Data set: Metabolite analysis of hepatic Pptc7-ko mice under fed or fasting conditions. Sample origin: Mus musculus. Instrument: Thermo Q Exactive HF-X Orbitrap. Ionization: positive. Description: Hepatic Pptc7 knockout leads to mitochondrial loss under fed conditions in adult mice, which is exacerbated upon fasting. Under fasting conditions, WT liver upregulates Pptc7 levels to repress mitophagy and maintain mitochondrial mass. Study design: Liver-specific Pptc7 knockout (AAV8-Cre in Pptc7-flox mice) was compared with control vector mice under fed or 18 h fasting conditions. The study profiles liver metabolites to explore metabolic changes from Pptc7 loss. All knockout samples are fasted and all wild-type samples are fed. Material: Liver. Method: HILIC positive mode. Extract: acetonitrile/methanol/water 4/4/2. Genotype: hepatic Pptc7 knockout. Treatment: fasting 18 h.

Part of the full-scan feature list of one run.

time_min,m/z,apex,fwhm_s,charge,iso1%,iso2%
10.83,163.0713,4.4e5,5,-,-,-
10.83,261.1015,4.0e5,4,-,-,-
10.84,319.1500,1.7e6,3,-,-,-
10.84,319.5853,3.9e5,5,-,-,-
10.84,316.8062,3.7e5,5,-,-,-
10.85,347.1560,2.2e6,4,1,12,-
10.85,380.1551,1.8e6,5,-,-,-
10.85,87.0558,5.5e5,5,-,-,-
10.85,317.8182,3.1e5,3,-,-,-
10.85,227.0338,2.5e5,6,-,-,-
10.85,874.1458,2.4e5,5,-,-,-
10.86,144.1020,1.9e6,7,1,10,-
10.86,332.1563,1.4e6,3,-,-,-
10.86,809.0118,1.1e6,3,-,-,-
10.86,97.0289,1.0e6,5,-,-,-
10.86,426.9914,7.7e5,5,-,-,-
10.86,292.1213,7.3e5,6,-,-,-
10.86,567.0621,6.0e5,3,-,-,-
10.86,611.0265,6.0e5,5,-,-,-
10.86,642.0944,5.9e5,3,-,-,-
10.86,394.1525,5.9e5,7,-,-,-
10.86,85.0289,5.7e5,6,-,-,-
10.86,699.1158,4.6e5,3,-,-,-
10.86,766.5161,4.5e5,4,1,50,-
10.86,270.0640,4.4e5,4,-,-,-
10.86,345.1747,3.9e5,4,-,-,-
10.86,309.1292,3.9e5,10,-,-,-
10.86,438.1790,2.8e5,4,-,-,-
10.86,605.0171,2.7e5,5,-,-,-
10.86,214.1074,2.7e5,3,-,-,-
10.86,332.3309,2.6e5,43,-,-,-
10.87,552.0628,1.6e6,4,1,16,-
10.87,331.1860,1.0e6,5,1,15,-
10.87,810.5065,8.6e5,5,1,51,23
10.87,247.1289,7.5e5,5,-,-,-
10.87,148.5026,7.2e5,5,-,-,-
10.87,147.6204,6.7e5,5,-,-,-
10.87,672.1049,4.0e5,4,-,-,-
10.87,700.0987,3.6e5,4,-,-,-
10.87,172.0605,2.9e5,5,-,-,-
10.88,88.0399,1.7e6,3,-,-,-
10.88,149.0576,1.5e6,4,-,-,-
10.88,131.0340,7.2e5,4,-,-,-
10.88,80.0501,4.2e5,4,-,-,-
10.88,192.0243,3.3e5,5,-,-,-
10.88,150.0760,3.1e5,4,-,-,-
10.89,249.1079,7.8e5,5,-,-,-
10.89,85.0290,6.8e5,2,-,-,-
10.89,189.0870,6.8e5,7,-,-,-
10.89,125.0711,4.6e5,9,-,-,-
10.89,226.0375,4.3e5,4,-,-,-
10.89,315.1299,2.6e5,6,-,-,-
10.89,131.0471,2.6e5,5,-,-,-
10.90,260.1604,8.7e5,4,-,-,-
10.90,272.0799,4.8e5,4,-,-,-
10.90,304.1615,4.7e5,5,-,-,-
10.90,294.1371,2.9e5,4,-,-,-
10.90,300.1190,2.6e5,4,-,-,-
10.91,291.1549,1.7e6,6,1,14,-
10.91,154.1339,1.1e6,4,-,-,-
10.91,172.0716,1.1e6,4,-,-,-
10.91,256.0928,5.0e5,5,-,-,-
10.91,305.1276,4.9e5,7,-,-,-
10.91,99.0558,3.9e5,7,-,-,-
10.91,116.0345,3.8e5,7,-,-,-
10.91,337.0792,3.1e5,3,-,-,-
10.92,88.0399,2.7e6,4,1,3,-
10.92,234.0873,2.3e6,5,1,13,-
10.92,564.0505,4.0e5,4,-,-,-
10.92,74.0243,3.0e5,6,-,-,-
10.92,109.0764,2.7e5,9,-,-,-
10.92,180.0688,2.4e5,3,-,-,-
10.92,708.0799,2.3e5,3,-,-,-
10.93,332.5617,9.1e5,5,-,-,-
10.93,138.0581,8.5e5,17,-,-,-
10.93,542.0685,5.4e5,4,1,18,-
10.93,257.0895,4.5e5,5,-,-,-
10.93,374.1293,4.1e5,4,-,-,-
10.93,171.0896,3.8e5,7,-,-,-
10.94,284.1257,1.3e6,5,1,12,-
10.94,120.0658,1.2e6,9,-,-,-
10.94,120.0478,2.4e5,13,-,-,-
10.95,160.1080,1.8e6,4,1,6,-
10.95,129.0660,1.2e6,3,-,-,-
10.95,134.0813,1.1e6,11,-,-,-
10.95,298.0966,7.7e5,4,-,-,-
10.95,168.0767,6.3e5,7,-,-,-
10.95,320.1703,4.0e5,4,-,-,-
10.96,148.0968,1.2e6,11,1,8,-
10.96,145.0608,5.7e5,3,-,-,-
10.96,260.0531,5.3e5,5,-,-,-
10.96,637.1357,3.5e5,8,-,-,-
10.96,174.9198,2.5e5,7,-,-,-
10.96,305.3033,2.4e5,13,-,-,-
10.97,130.0864,1.4e6,7,1,10,-
10.97,131.0816,9.3e5,3,-,-,-
10.97,132.0657,3.9e5,14,-,-,-
10.97,347.1899,2.4e5,4,-,-,-
10.98,349.6665,7.9e5,3,-,-,-
10.98,392.1489,4.7e5,5,-,-,-
10.98,351.0589,2.3e5,4,-,-,-
10.99,717.1152,1.9e6,4,1,23,-
10.99,559.1582,1.6e6,5,1,19,-
10.99,348.4911,1.3e6,4,-,-,-
10.99,346.4856,7.6e5,3,-,-,-
10.99,347.6431,6.3e5,2,-,-,-
10.99,323.1442,5.5e5,4,-,-,-
10.99,258.1099,5.0e5,10,-,-,-
10.99,347.6567,5.0e5,4,-,-,-
10.99,386.0265,5.0e5,6,-,-,-
10.99,335.0731,4.6e5,5,-,-,-
10.99,97.0289,4.2e5,4,-,-,-
10.99,345.0707,3.7e5,3,-,-,-
10.99,755.0997,3.3e5,4,-,-,-
10.99,190.1073,3.3e5,6,-,-,-
10.99,204.1342,3.1e5,5,-,-,-
10.99,733.0838,2.7e5,4,-,-,-
10.99,364.0654,2.6e5,5,-,-,-
11.00,288.2532,6.6e5,16,-,-,-
11.00,351.0964,2.5e5,4,-,-,-
11.01,243.1451,1.2e6,4,1,12,-
11.01,196.0968,5.3e5,6,-,-,-
11.01,241.1546,3.8e5,46,-,-,-
11.01,289.1506,3.6e5,4,-,-,-
11.01,265.1040,2.4e5,5,-,-,-
11.01,172.0965,2.3e5,4,-,-,-
11.02,266.0883,1.9e6,7,1,15,-
11.02,164.0917,1.4e6,5,-,-,-
11.02,401.2141,1.1e6,11,1,21,-
11.02,129.0660,1.0e6,6,-,-,-
11.02,231.0686,7.5e5,4,-,-,-
11.02,219.1339,3.9e5,5,-,-,-
11.02,360.1882,2.5e5,5,-,-,-
11.02,465.1492,2.4e5,5,-,-,-
11.02,392.0338,2.4e5,7,-,-,-
11.03,157.0608,2.8e6,9,1,9,-
11.03,100.0874,2.3e6,17,1,5,-
11.03,106.0867,2.2e6,14,-,-,-
11.03,157.0743,9.3e5,5,-,-,-
11.03,262.1285,8.0e5,5,1,12,-
11.03,150.0584,4.4e5,4,-,-,-
11.03,133.0319,4.0e5,4,-,-,-
11.03,95.0609,4.0e5,18,-,-,-
11.03,81.0453,3.6e5,63,-,-,-
11.03,137.0589,3.3e5,7,-,-,-
11.03,125.0712,2.8e5,7,-,-,-
11.03,448.0299,2.7e5,4,-,-,-
11.03,69.0454,2.7e5,12,-,-,-
11.03,120.0810,2.6e5,20,-,-,-
11.03,112.0873,2.3e5,8,-,-,-
11.04,111.0556,3.0e6,5,1,7,-
11.04,178.1071,1.0e6,11,-,-,-
11.04,213.1233,4.4e5,15,-,-,-
11.04,174.0874,4.2e5,14,-,-,-
11.04,266.1232,3.6e5,5,-,-,-
11.04,724.5062,3.6e5,4,1,61,-
11.04,250.1284,3.3e5,5,-,-,-
11.04,146.0813,2.9e5,12,-,-,-
11.05,306.1294,1.8e6,4,1,10,-
11.05,126.0221,1.5e6,26,-,-,-
11.05,504.0249,1.2e6,2,1,23,-
11.05,347.1805,9.2e5,5,1,12,-
11.05,108.0560,8.3e5,5,-,-,-
11.05,186.0872,7.2e5,3,-,-,-
11.05,345.1057,6.2e5,4,-,-,-
11.05,227.1025,5.8e5,5,-,-,-
11.05,144.9822,5.4e5,4,-,-,-
11.05,263.1600,5.1e5,3,-,-,-
11.05,708.5114,4.7e5,4,-,-,-
11.05,292.1390,4.6e5,3,-,-,-
11.05,233.1496,4.0e5,4,-,-,-
11.05,155.0814,3.8e5,5,-,-,-
11.05,709.5152,3.7e5,2,-,-,-
11.05,460.2691,3.7e5,7,-,-,-
11.05,468.0195,3.4e5,4,-,-,-
11.05,473.2646,2.9e5,11,-,-,-
11.05,750.5220,2.5e5,6,1,51,-
11.05,229.1183,2.4e5,17,-,-,-
11.05,389.1777,2.4e5,3,-,-,-
11.06,112.0508,1.2e6,3,-,-,-
11.06,332.1454,6.9e5,4,-,-,-
11.06,422.1224,4.6e5,3,-,-,-
11.06,288.1442,2.6e5,4,-,-,-
11.07,631.1497,3.0e6,3,1,25,6
11.07,347.1558,9.0e5,4,-,-,-
11.07,362.2174,7.1e5,5,-,-,-
11.07,653.1315,6.4e5,3,-,-,-
11.07,993.2234,2.9e5,3,-,-,-
11.07,254.1132,2.3e5,6,-,-,-
11.08,824.5226,2.0e6,4,1,53,18
11.08,240.0533,9.9e5,5,-,-,-
11.08,161.9448,7.7e5,4,-,-,-
11.08,332.2068,7.7e5,5,-,-,-
11.08,538.0835,5.7e5,4,-,-,-
11.08,260.1128,4.8e5,3,-,-,-
11.08,346.0408,3.7e5,3,-,-,-
11.08,576.2799,3.4e5,4,-,-,-
11.08,377.2001,3.0e5,5,-,-,-
11.09,412.1632,1.7e6,5,1,20,-
11.09,541.0615,2.7e5,3,-,-,-
11.09,236.1495,2.6e5,5,-,-,-
11.09,229.1547,2.6e5,25,-,-,-
11.09,142.9387,2.6e5,5,-,-,-
11.09,415.2113,2.3e5,17,-,-,-
11.10,83.0610,2.4e6,2,-,-,-
11.10,184.0581,2.0e6,5,-,-,-
11.10,334.5816,6.2e5,5,-,-,-
11.10,145.0497,6.0e5,5,-,-,-
11.10,333.7858,5.9e5,4,-,-,-
11.10,382.1524,5.0e5,5,-,-,-
11.10,162.5815,4.5e5,5,-,-,-
11.10,161.5741,3.7e5,4,-,-,-
11.10,307.1830,2.7e5,5,-,-,-
11.11,332.1702,3.0e6,6,1,15,-
11.11,185.0921,2.6e6,6,1,10,-
11.11,346.1857,2.2e6,6,1,17,-
11.11,163.0734,1.9e6,5,-,-,-
11.11,376.1964,1.4e6,5,-,-,-
11.11,70.0658,1.2e6,6,-,-,-
11.11,177.1001,7.8e5,4,-,-,-
11.11,367.0655,6.5e5,10,-,-,-
11.11,115.0869,6.3e5,4,-,-,-
11.11,752.5006,6.1e5,4,1,44,-
11.11,200.1031,5.3e5,4,-,-,-
11.11,114.0553,4.9e5,4,-,-,-
11.11,216.0632,4.8e5,4,-,-,-
11.11,133.0972,4.4e5,5,-,-,-
11.11,288.2896,4.1e5,20,-,-,-
11.11,241.0496,4.0e5,6,-,-,-
11.11,202.1073,3.0e5,3,-,-,-
11.11,369.0611,2.7e5,10,-,-,-
11.11,490.1406,2.6e5,5,-,-,-
11.11,141.0658,2.5e5,13,-,-,-
11.12,214.0587,1.3e6,3,-,-,-
11.12,303.1550,8.8e5,4,-,-,-
11.12,206.0401,6.8e5,4,-,-,-
11.12,161.5703,4.8e5,4,-,-,-
11.12,361.0912,4.5e5,4,-,-,-
11.12,160.0739,3.5e5,5,-,-,-
11.12,332.6891,3.3e5,3,-,-,-
11.12,361.1833,2.6e5,5,-,-,-
11.13,72.0451,5.7e5,5,-,-,-
11.13,191.0662,5.2e5,7,-,-,-
11.13,322.1314,4.0e5,6,-,-,-
11.13,304.5187,2.7e5,6,-,-,-
11.13,96.0449,2.4e5,5,-,-,-
11.14,83.0610,2.8e6,10,-,-,-
11.14,76.0763,2.0e6,13,-,-,-
11.14,203.1026,1.1e6,6,-,-,-
11.14,276.1191,3.5e5,4,-,-,-
11.15,205.0819,2.8e6,5,1,8,-
11.15,173.0921,2.6e6,4,1,8,-
11.15,250.1106,2.4e6,4,1,11,-
11.15,486.1118,1.4e6,4,-,-,-
11.16,810.1469,3.0e5,3,-,-,-
11.17,444.0315,8.8e5,4,-,-,-
11.17,590.0892,4.5e5,4,-,-,-
11.17,69.0342,4.0e5,3,-,-,-
11.17,242.1151,3.0e5,4,-,-,-
11.17,708.5119,2.3e5,2,1,58,-
11.18,780.5322,2.8e6,3,1,49,17
11.18,671.0608,2.0e6,3,1,22,-
11.18,128.0707,1.6e6,4,-,-,-
11.18,347.0247,1.5e6,5,-,-,-
11.18,82.0657,1.4e6,4,-,-,-
11.18,304.1390,1.4e6,3,-,-,-
11.18,119.0835,1.1e6,4,-,-,-
11.18,134.0812,1.0e6,4,-,-,-
11.18,973.1147,5.3e5,2,-,-,-
11.18,342.0696,5.1e5,3,-,-,-
11.18,213.0157,4.7e5,3,-,-,-
11.18,244.0944,4.0e5,4,-,-,-
11.18,80.0501,3.7e5,6,-,-,-
11.18,271.1653,3.6e5,5,-,-,-
11.18,198.0892,3.1e5,3,-,-,-
11.18,307.1323,2.9e5,3,-,-,-
11.18,135.0476,2.4e5,3,-,-,-
11.18,532.2903,2.4e5,3,-,-,-
11.18,158.1177,2.4e5,4,-,-,-
11.18,693.0421,2.3e5,2,-,-,-
11.19,189.0869,6.5e5,4,-,-,-
11.19,333.1735,5.1e5,4,-,-,-
11.19,117.7735,2.9e5,4,-,-,-
11.19,369.0068,2.7e5,4,-,-,-
11.19,118.4012,2.6e5,4,-,-,-
11.20,97.0289,2.8e6,6,1,6,-
11.20,729.0451,1.2e6,3,1,20,-
11.20,176.1282,7.3e5,4,-,-,-
11.20,927.0587,6.4e5,2,-,-,-
11.21,581.0418,1.6e6,3,1,17,-
11.21,162.6208,1.3e6,6,-,-,-
11.21,905.0776,8.4e5,4,-,-,-
11.21,133.0609,6.0e5,8,-,-,-
11.21,742.1100,5.1e5,3,-,-,-
11.22,240.0898,6.6e5,10,-,-,-
11.22,809.0109,5.4e5,3,-,-,-
11.22,625.0051,4.1e5,3,-,-,-
11.22,162.8176,2.5e5,6,-,-,-
11.23,161.0648,5.5e5,9,-,-,-
11.23,163.1700,5.0e5,4,-,-,-
11.24,103.0394,2.1e6,8,-,-,-
11.24,102.0918,1.8e6,10,-,-,-
11.24,189.1231,1.5e6,6,-,-,-
11.24,752.0727,3.1e5,3,-,-,-
11.25,85.0289,5.1e5,10,-,-,-
11.25,507.0105,2.7e5,3,-,-,-
11.26,855.0658,1.7e6,4,1,29,-
11.26,323.2174,4.8e5,3,-,-,-
11.26,877.0459,4.2e5,3,-,-,-
11.27,525.1825,2.8e5,3,-,-,-
11.28,654.0608,2.4e6,4,1,17,-
11.28,776.0829,8.1e5,3,-,-,-
11.31,162.6185,2.4e6,3,-,-,-
11.31,161.6073,2.4e6,3,-,-,-
11.31,192.0500,2.0e6,4,-,-,-
11.31,161.9815,1.3e6,10,-,-,-
11.31,371.0360,9.9e5,4,-,-,-
11.31,521.0678,7.1e5,3,-,-,-
11.31,262.1031,3.6e5,5,-,-,-
11.31,216.9848,2.6e5,4,-,-,-
11.32,98.9846,1.9e6,3,-,-,-
11.32,161.6095,1.5e6,4,-,-,-
11.32,140.0107,1.5e6,4,-,-,-
11.32,195.0031,9.1e5,3,-,-,-
11.33,288.1439,1.6e6,7,1,16,-
11.33,768.0804,9.8e5,3,1,28,-
11.34,87.0446,1.5e6,2,-,-,-
11.34,302.0634,7.7e5,6,-,-,-
11.34,247.0939,7.4e5,4,-,-,-
11.34,114.0917,6.6e5,8,-,-,-
11.34,270.1099,5.6e5,4,-,-,-
11.34,159.0769,4.2e5,4,-,-,-
11.34,744.0830,3.8e5,4,-,-,-
11.35,147.0765,2.3e6,5,-,-,-
11.35,203.1391,1.6e6,4,-,-,-
11.35,130.0500,1.4e6,5,-,-,-
11.35,160.0970,8.0e5,4,-,-,-
11.35,90.0555,7.8e5,21,-,-,-
11.35,282.1005,5.2e5,3,-,-,-
11.35,157.0607,4.7e5,4,-,-,-
11.35,234.0873,3.1e5,3,-,-,-
11.35,628.0659,2.6e5,3,-,-,-
11.35,372.1780,2.6e5,2,-,-,-
11.36,123.0555,3.1e6,5,-,-,-
11.36,320.1702,2.7e6,4,1,14,-
11.36,86.0606,2.6e6,3,-,-,-
11.36,606.0844,1.3e6,4,1,21,-
11.36,198.0526,9.9e5,4,-,-,-
11.36,348.2013,6.8e5,4,-,-,-
11.36,128.0707,3.9e5,6,-,-,-
11.37,152.0706,2.0e6,4,-,-,-
11.37,238.0450,1.8e6,4,-,-,-
11.37,364.1965,1.1e6,4,-,-,-
11.37,444.0316,8.6e5,4,-,-,-
11.37,266.1054,8.5e5,4,-,-,-
11.37,120.1021,5.8e5,19,-,-,-
11.37,172.0713,4.4e5,5,-,-,-
11.37,239.0314,3.8e5,4,-,-,-
11.38,148.0968,9.0e5,5,-,-,-
11.38,284.0531,8.7e5,8,-,-,-
11.38,276.1557,7.5e5,5,-,-,-
11.38,236.0951,5.2e5,4,-,-,-
11.38,318.1907,3.7e5,15,-,-,-
11.38,253.0082,3.1e5,3,-,-,-
11.39,332.3310,2.3e5,40,-,-,-
11.40,306.0757,5.9e5,4,-,-,-
11.40,655.1697,4.4e5,4,-,-,-
11.40,290.4152,2.8e5,4,-,-,-
11.40,378.2120,2.7e5,8,-,-,-
11.41,258.1099,1.3e6,7,-,-,-
11.41,85.0288,7.4e5,7,-,-,-
11.41,111.0443,3.2e5,4,-,-,-
11.41,213.0757,3.0e5,7,-,-,-
11.42,290.4806,1.7e6,8,-,-,-
11.42,140.0018,3.7e5,30,-,-,-
11.43,312.1408,7.6e5,5,-,-,-
11.43,231.0864,5.6e5,7,-,-,-
11.44,291.3737,9.7e5,7,-,-,-
11.44,288.9534,9.3e5,7,-,-,-
11.44,664.1717,8.8e5,5,1,23,-
11.44,289.9011,4.8e5,5,-,-,-
11.44,290.4225,3.6e5,5,-,-,-
11.44,253.0681,3.0e5,6,-,-,-
11.44,318.3000,2.8e5,15,-,-,-
11.44,681.4833,2.6e5,10,-,-,-
11.44,428.1759,2.5e5,3,-,-,-
11.45,205.0528,1.3e6,5,-,-,-
11.45,368.1367,1.1e6,7,1,19,-
11.45,145.0494,8.1e5,6,-,-,-
11.45,289.8446,8.0e5,5,1,19,-
11.45,105.0427,6.5e5,12,-,-,-
11.45,272.0177,3.7e5,16,-,-,-
11.45,263.0873,3.3e5,5,-,-,-
11.45,287.6550,2.4e5,7,-,-,-
11.45,182.0317,2.3e5,17,-,-,-
11.46,165.0509,1.3e6,24,-,-,-
11.46,289.8349,1.1e6,7,-,-,-
11.46,249.0715,9.5e5,5,-,-,-
11.46,132.0655,8.9e5,3,-,-,-
11.46,274.2739,6.1e5,34,-,-,-
